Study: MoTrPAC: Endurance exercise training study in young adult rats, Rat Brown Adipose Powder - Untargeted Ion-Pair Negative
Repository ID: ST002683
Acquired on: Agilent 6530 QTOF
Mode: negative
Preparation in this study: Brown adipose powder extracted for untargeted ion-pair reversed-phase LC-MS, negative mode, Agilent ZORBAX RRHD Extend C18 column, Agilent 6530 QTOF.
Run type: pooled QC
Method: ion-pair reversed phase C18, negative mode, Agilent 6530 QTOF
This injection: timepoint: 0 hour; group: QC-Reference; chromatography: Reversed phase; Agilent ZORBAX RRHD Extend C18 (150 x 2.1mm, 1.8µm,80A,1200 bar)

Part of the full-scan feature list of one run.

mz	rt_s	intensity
594.131	144	2.6e3
658.165	144	2.5e3
770.190	144	2.5e3
600.151	144	2.4e3
624.241	144	2.3e3
759.347	144	2.2e3
276.025	144	2.2e3
606.176	144	2.2e3
199.851	144	2.2e3
468.055	144	2.1e3
676.137	144	2.1e3
581.073	144	2.1e3
460.235	144	2.0e3
512.081	144	2.0e3
858.211	144	1.9e3
787.139	144	1.9e3
441.054	144	1.9e3
620.221	144	1.9e3
729.238	144	1.8e3
723.126	144	1.8e3
396.139	145	7.8e3
132.924	145	7.7e3
594.230	145	7.4e3
524.265	145	7.1e3
423.084	145	6.1e3
383.142	145	5.5e3
417.065	145	5.4e3
547.149	145	4.7e3
694.206	145	4.6e3
295.205	145	4.6e3
454.215	145	4.5e3
682.254	145	4.2e3
118.928	145	4.2e3
394.073	145	3.9e3
110.025	145	3.3e3
570.142	145	3.2e3
517.138	145	3.1e3
288.180	145	2.9e3
771.298	145	2.9e3
549.216	145	2.9e3
499.070	145	2.8e3
588.112	145	2.7e3
564.021	145	2.7e3
631.219	145	2.7e3
352.010	145	2.7e3
467.143	145	2.6e3
538.217	145	2.6e3
538.120	145	2.5e3
702.292	145	2.2e3
300.117	145	2.1e3
641.123	145	2.0e3
636.219	145	2.0e3
435.035	145	2.0e3
711.156	145	1.9e3
248.024	145	1.9e3
561.170	145	1.9e3
375.119	145	1.9e3
380.136	145	1.8e3
114.935	146	7.1e3
270.005	146	5.8e3
623.132	146	5.7e3
464.037	146	4.0e3
478.142	146	3.6e3
430.078	146	3.2e3
111.021	146	3.0e3
599.141	146	2.9e3
548.038	146	2.7e3
371.083	146	2.6e3
303.943	146	2.5e3
619.114	146	2.4e3
521.052	146	2.3e3
432.073	146	2.3e3
707.128	146	2.3e3
533.003	146	2.2e3
543.038	146	1.9e3
620.124	146	1.8e3
527.069	146	1.8e3
115.921	147	4.3e3
345.992	147	3.7e3
554.129	147	2.8e3
565.146	147	2.8e3
472.127	147	2.7e3
781.119	147	2.5e3
412.067	147	2.3e3
576.090	147	2.1e3
436.083	147	2.1e3
279.039	147	2.1e3
545.032	147	2.1e3
61.989	147	2.0e3
434.012	147	1.9e3
244.065	148	7.1e3
534.086	148	6.9e3
552.059	148	6.3e3
100.933	148	4.5e3
487.133	148	4.0e3
494.072	148	3.2e3
506.025	148	3.1e3
385.946	148	2.6e3
728.027	148	2.3e3
547.043	148	2.1e3
